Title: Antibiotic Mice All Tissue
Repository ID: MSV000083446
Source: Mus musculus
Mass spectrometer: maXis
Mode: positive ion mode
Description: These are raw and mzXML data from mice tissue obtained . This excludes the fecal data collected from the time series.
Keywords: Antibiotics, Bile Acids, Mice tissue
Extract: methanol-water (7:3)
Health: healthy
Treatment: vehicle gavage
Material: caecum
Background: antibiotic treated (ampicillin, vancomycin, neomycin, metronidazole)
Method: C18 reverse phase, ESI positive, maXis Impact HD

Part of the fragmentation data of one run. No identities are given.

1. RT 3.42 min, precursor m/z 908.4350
229.1164:93  246.1421:105  261.1215:53  385.1725:77
389.1804:213  403.1836:56  506.2598:999  507.2622:300
508.2671:80  908.4373:251

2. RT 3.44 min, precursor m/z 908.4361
229.1339:99  246.1466:189  366.1316:78  389.1826:172
403.1786:86  409.2178:116  493.2768:179  506.2598:999
507.2671:240  908.4406:190

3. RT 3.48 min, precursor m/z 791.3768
101.0712:108  187.1072:999  201.1074:125  221.1258:305
229.1032:143  249.1240:133  357.1610:211  377.1789:214
415.2014:581  605.2846:131

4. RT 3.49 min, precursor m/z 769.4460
203.1013:999  211.1477:117  240.1368:149  244.1290:92
263.1381:115  310.1767:93  339.1956:213  413.2368:449
414.2469:152  549.3488:127

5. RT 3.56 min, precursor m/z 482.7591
86.0969:95  175.1184:113  177.0545:82  187.1438:999
188.1458:174  209.0799:259  210.0911:56  215.1384:571
216.1421:76  425.2116:201

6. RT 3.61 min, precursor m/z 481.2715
177.0527:442  187.1436:999  188.1474:116  199.1790:123
215.1384:350  220.0951:223  226.1194:203  308.1942:353
322.2114:248  373.1862:140

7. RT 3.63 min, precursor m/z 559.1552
109.0311:37  146.0596:67  162.0550:999  163.0575:140
177.0536:46  190.0492:314  208.0579:201  209.0657:44
251.1440:34  269.1483:67

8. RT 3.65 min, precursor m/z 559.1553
86.0979:74  116.0717:64  147.0424:80  162.0547:999
163.0582:138  190.0482:245  191.0516:58  208.0604:67
269.1453:70  297.1458:68

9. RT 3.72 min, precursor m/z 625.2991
120.0808:130  187.1069:617  222.0954:68  235.1092:71
274.1183:157  292.1295:86  411.2043:90  540.0089:145
622.0298:999  623.0330:351

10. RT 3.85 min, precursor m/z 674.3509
132.1058:53  186.0865:181  207.0657:58  229.1541:999
230.1564:175  263.1378:75  330.1977:95  428.2137:51
439.2006:51  655.3563:49

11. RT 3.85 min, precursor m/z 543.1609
120.0810:60  146.0598:999  147.0673:56  162.0544:70
174.0567:151  177.0560:37  192.0641:130  208.0591:109
213.1183:50  235.1398:36

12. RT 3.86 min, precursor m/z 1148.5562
186.1234:83  208.0594:93  316.0790:80  693.3243:107
694.3236:117  757.3325:101  884.4110:99  885.4100:97
1031.4927:115  1148.5620:999

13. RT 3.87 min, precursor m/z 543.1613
136.0768:46  146.0600:999  147.0642:95  162.0555:186
174.0552:276  175.0610:45  190.0496:61  192.0664:115
239.1751:74  246.0790:64

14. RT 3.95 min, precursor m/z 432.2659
86.0977:390  136.0759:999  147.1134:301  187.1065:229
215.0993:474  249.1578:282  260.1929:269  279.0985:470
328.1867:336  378.1660:607

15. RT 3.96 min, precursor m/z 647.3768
207.0649:121  217.1702:178  229.1511:156  245.1646:466
246.1601:141  247.1283:217  263.1430:224  273.1593:999
274.1629:292  386.2446:191

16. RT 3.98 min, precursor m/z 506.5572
136.0749:480  175.1175:161  177.0514:172  207.0636:228
213.1527:153  233.1614:166  243.1726:143  263.1351:157
331.0818:999  332.0875:288

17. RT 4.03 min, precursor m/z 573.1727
162.0550:999  163.0569:77  175.0394:126  190.0490:233
191.0527:45  204.0612:46  207.0643:235  208.0604:75
213.1219:46  222.0726:61

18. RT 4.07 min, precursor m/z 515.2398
145.0302:282  146.0337:70  147.0463:69  162.0544:427
177.0542:999  178.0587:78  190.0521:72  205.0849:135
271.0609:177  304.1513:64

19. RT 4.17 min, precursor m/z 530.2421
86.0987:164  120.0836:142  177.0556:999  215.1390:290
241.1535:242  263.1375:244  355.1861:174  450.2899:387
512.2611:204  514.2593:232

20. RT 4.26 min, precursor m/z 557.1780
109.0289:72  126.0228:74  146.0602:999  147.0590:68
162.0551:244  174.0547:295  190.0496:99  192.0636:105
222.0779:110  555.2454:53

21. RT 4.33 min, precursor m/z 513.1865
117.0353:49  126.0212:72  144.0829:64  145.0287:190
159.1162:54  177.0540:999  178.0579:129  227.1397:62
337.2510:140  462.2717:90

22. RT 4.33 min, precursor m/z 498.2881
126.0211:160  146.0621:124  147.1184:155  161.1309:111
177.0518:125  184.0741:999  185.1302:125  213.1547:124
227.1416:111  337.2498:159

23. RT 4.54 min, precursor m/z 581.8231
175.1188:118  185.1643:999  200.1388:127  213.1601:330
234.1244:126  259.1127:542  263.1367:109  327.2004:115
470.2198:156  575.3278:121

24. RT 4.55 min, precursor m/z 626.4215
190.0460:93  198.1195:110  289.9402:108  333.1432:174
334.1586:90  478.9972:85  541.0143:77  622.0453:97
623.0267:999  624.0300:522

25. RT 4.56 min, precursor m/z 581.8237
185.1623:999  213.1581:423  259.1042:511  289.1914:242
323.1595:260  327.2008:280  424.2157:244  452.2202:327
470.2319:412  567.2786:295

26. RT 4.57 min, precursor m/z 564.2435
147.0429:144  162.0518:239  163.0644:157  177.0603:147
177.1255:180  190.0486:209  192.1035:213  208.0595:194
259.1088:186  261.1241:999

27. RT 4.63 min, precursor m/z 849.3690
147.0439:412  177.0540:999  308.2203:186  323.0947:258
326.2324:440  439.1861:894  440.1916:175  585.2329:326
586.2282:246  615.2341:210

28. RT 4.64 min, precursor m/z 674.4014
147.1136:89  177.0526:82  185.1286:85  187.1435:999
188.1480:129  215.1384:822  216.1336:84  286.1771:321
287.1806:69  672.3531:92

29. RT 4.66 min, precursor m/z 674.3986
147.1143:140  187.1438:999  188.1476:117  215.1386:747
216.1433:116  246.1817:120  286.1745:413  287.1775:84
506.3368:113  671.3657:84

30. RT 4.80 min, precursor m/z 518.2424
123.0451:367  144.1033:126  163.0746:144  170.1055:142
249.1864:217  277.1782:839  278.1829:100  379.2054:205
438.2839:999  439.2875:414

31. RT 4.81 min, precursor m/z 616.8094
136.0759:455  177.0529:247  207.1127:740  208.1182:208
235.1087:999  236.1098:184  263.1356:132  334.1763:750
335.1767:198  405.2219:245

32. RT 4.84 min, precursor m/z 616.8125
136.0744:62  177.0551:999  178.0570:94  207.1145:126
235.1065:209  263.1440:45  341.1149:79  439.1861:378
440.1885:118  615.2346:57

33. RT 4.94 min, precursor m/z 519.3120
94.0769:90  131.0821:95  147.1158:95  195.1155:94
263.1393:106  310.1841:119  389.2507:98  447.2939:999
448.2973:289  519.3144:731

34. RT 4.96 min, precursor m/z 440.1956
145.0296:279  149.0624:61  177.0555:999  178.0607:157
265.0619:57  265.0845:55  265.1471:56  307.0995:67
325.1078:281  351.0836:100

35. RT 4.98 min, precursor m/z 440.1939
93.0704:48  145.0285:375  177.0531:999  178.0581:140
265.1467:41  307.0999:41  325.1009:70  326.1081:44
351.0894:67  422.1527:52

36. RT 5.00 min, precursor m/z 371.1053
110.0710:49  166.0656:48  182.0587:146  184.2056:42
194.0639:75  198.1832:58  202.2188:97  216.1930:84
228.0465:999  230.0436:82

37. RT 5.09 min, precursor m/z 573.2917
116.0707:159  120.0818:111  170.0809:191  172.0962:142
211.1444:62  239.1393:150  263.1414:166  283.1643:999
284.1698:207  311.1622:147

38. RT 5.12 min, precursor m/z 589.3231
116.0726:180  220.0975:999  221.0974:209  229.1591:122
249.1614:97  267.1701:104  289.1852:119  295.1631:72
333.1789:155  361.1741:77

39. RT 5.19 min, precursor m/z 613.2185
86.0983:111  110.0707:107  129.1038:126  145.0273:257
162.0521:77  177.0308:105  177.0529:999  178.0598:107
434.3352:84  437.1703:203

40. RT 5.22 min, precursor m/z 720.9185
116.0726:50  120.0799:49  177.0542:77  193.0932:47
215.1391:999  216.1424:128  256.1101:72  316.1857:176
317.1867:64  634.4077:60

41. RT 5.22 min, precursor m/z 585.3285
86.0946:78  116.0732:125  130.0679:59  216.1015:999
217.1040:75  229.1536:117  297.1795:68  329.1842:536
330.1863:169  357.1790:219

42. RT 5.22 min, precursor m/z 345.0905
153.0486:65  165.0901:52  182.0597:135  190.9933:48
194.0627:112  195.0586:49  200.0482:57  228.0455:999
229.0545:106  230.0369:65

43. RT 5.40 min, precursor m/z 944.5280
85.0305:131  141.0193:330  159.0265:144  163.0615:144
203.1791:110  423.3617:781  424.3640:298  441.3717:999
442.3767:447  599.4020:122

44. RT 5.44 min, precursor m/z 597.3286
116.0686:73  210.0899:421  238.0860:999  239.0907:211
256.0943:169  257.0952:65  323.1725:313  324.1810:108
351.1726:140  369.1794:72

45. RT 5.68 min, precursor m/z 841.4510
136.0780:176  265.1152:254  328.2258:173  360.1911:656
361.1923:238  378.2002:999  379.2121:263  463.2883:286
491.2879:952  492.2909:295

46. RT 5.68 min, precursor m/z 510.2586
138.0530:165  251.1298:95  254.1134:258  300.1227:262
367.1910:160  368.2021:157  395.1920:108  413.2047:388
414.2106:102  510.2604:999

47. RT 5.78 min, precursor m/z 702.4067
116.0750:52  229.1552:90  287.1724:111  295.2233:39
315.1700:44  333.1794:999  334.1847:187  361.1790:40
474.2520:58  587.3438:45

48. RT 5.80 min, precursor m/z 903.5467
86.0988:56  137.0567:42  215.1200:45  244.1271:57
299.1334:42  339.1672:58  383.2696:51  589.2977:999
590.2973:385  591.3029:165

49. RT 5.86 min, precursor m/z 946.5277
229.1569:360  263.1419:520  315.1704:563  412.2224:448
462.2369:999  525.3160:478  569.3313:672  577.3054:834
603.3120:344  716.3984:400

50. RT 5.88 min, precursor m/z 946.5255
229.1550:765  263.1344:911  315.1739:534  462.2437:999
525.3118:570  541.3398:510  569.3394:517  577.3061:707
716.4044:717  831.4697:582

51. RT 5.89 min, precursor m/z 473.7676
116.0717:999  120.0823:150  189.1621:150  263.1394:189
287.1741:633  300.1683:115  315.1671:516  316.1797:157
412.2159:131  428.2622:147

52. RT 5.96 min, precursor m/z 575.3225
229.1502:307  271.1810:431  299.1731:999  300.1806:195
319.1781:163  347.1778:215  399.2466:312  412.2567:385
460.2573:81  527.3310:139

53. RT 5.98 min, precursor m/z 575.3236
158.0985:238  172.1138:130  206.0997:114  213.1651:136
229.1582:137  271.1800:999  272.1850:99  299.1805:232
300.1767:126  319.1859:166

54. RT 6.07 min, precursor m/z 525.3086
147.1118:45  156.0862:61  184.0740:999  185.0755:109
197.1359:47  229.1591:59  243.1474:49  269.1637:259
270.1607:46  297.1605:68

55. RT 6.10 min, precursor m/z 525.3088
116.0685:71  175.1482:107  184.0753:999  185.0784:69
202.1231:50  260.2176:53  269.1617:368  270.1714:80
291.1563:55  297.1569:62

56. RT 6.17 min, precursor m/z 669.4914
110.0700:31  129.1031:39  130.0780:34  165.0857:52
171.1167:35  177.1052:33  185.1341:29  275.1659:30
279.2316:66  669.4897:999

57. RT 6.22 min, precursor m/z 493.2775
104.1057:330  123.0458:266  125.0013:79  184.0718:999
219.1445:75  247.1429:101  267.1561:122  311.2588:100
333.2382:141  334.2408:87

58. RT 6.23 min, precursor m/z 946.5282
229.1543:515  263.1374:959  412.2239:538  462.2399:999
525.3086:494  541.3378:497  569.3322:648  577.3038:790
716.4060:623  831.4625:510

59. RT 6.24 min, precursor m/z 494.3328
85.0306:51  104.1054:136  123.0454:298  125.0008:57
144.0997:61  184.0735:999  185.0764:107  311.2582:50
333.2384:312  334.2436:53

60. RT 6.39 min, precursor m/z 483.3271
86.1001:112  104.1087:292  124.9989:115  184.0722:999
185.0736:92  295.2078:82  308.2905:442  309.2986:161
310.2956:68  465.3152:68

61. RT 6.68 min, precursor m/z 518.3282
86.0979:142  104.1066:538  134.9979:68  146.9822:332
184.0675:128  313.2700:332  415.2189:64  459.2457:999
460.2517:302  461.2322:67

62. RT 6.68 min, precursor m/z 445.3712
95.0836:76  137.0934:79  151.0762:129  152.0764:48
165.0883:999  166.0971:60  191.1060:155  192.1104:57
241.1555:52  401.3305:51

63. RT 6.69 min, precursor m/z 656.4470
157.9031:38  165.0892:999  166.0902:110  173.1270:40
177.0003:44  186.1325:41  459.2387:85  460.2487:41
479.2756:100  481.3038:39

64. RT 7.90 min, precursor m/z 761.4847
104.0947:28  184.0722:999  185.0762:103  186.0742:30
201.0939:25  408.0970:26  618.4495:42  664.4337:50
743.4767:29  761.4805:617

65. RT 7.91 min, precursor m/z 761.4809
184.0732:999  185.0726:25  664.4316:38  717.4346:36
743.4735:46  761.4839:427

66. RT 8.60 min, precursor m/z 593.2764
184.0721:198  219.1640:76  293.2112:134  321.2279:86
505.2228:106  533.2569:268  534.2745:117  591.3792:70
591.4653:305  593.2748:999

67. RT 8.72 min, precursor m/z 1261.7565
144.0685:36  186.0813:47  204.0838:225  222.1040:33
366.0575:35  366.1379:999  367.1426:165  368.1651:85
566.3458:33  572.5487:34

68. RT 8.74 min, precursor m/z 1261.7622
168.0633:35  186.0788:147  187.0703:43  204.0854:174
205.0950:35  366.0624:47  366.1393:999  367.1400:275
369.1157:35  572.5244:35

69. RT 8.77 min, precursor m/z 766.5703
146.9813:99  184.0724:999  185.0796:149  202.0607:36
205.1382:33  265.2544:39  433.2849:38  583.4631:33
595.3555:35  762.6022:36

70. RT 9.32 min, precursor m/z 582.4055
157.1022:65  185.1319:67  211.0843:57  223.1470:58
227.1178:85  271.1090:70  286.1301:455  287.1337:68
299.1365:999  300.1418:172

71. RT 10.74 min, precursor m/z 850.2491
223.0617:349  297.0779:259  299.0602:314  355.0677:999
356.0758:324  357.0667:303  359.0275:331  371.0974:623
429.0949:381  430.0890:245

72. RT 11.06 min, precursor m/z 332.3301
91.0555:999  240.2670:624  241.2721:236  332.3301:127

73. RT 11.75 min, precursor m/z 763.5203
101.0722:999  102.0729:92  184.0758:308  233.1645:154
388.2561:103  447.2910:154  467.8077:75  505.3323:77
737.5004:97  738.5225:77

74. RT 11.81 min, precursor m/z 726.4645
247.0067:21  331.2003:28  477.8526:24  609.4835:27
685.3024:26  685.3375:23  685.4346:999  686.3362:31
686.4370:485  687.4285:101

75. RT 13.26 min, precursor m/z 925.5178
138.0561:42  157.1079:43  184.0724:68  305.9746:48
319.2583:70  335.2554:44  337.2749:999  338.2766:335
339.2949:144  340.2841:53
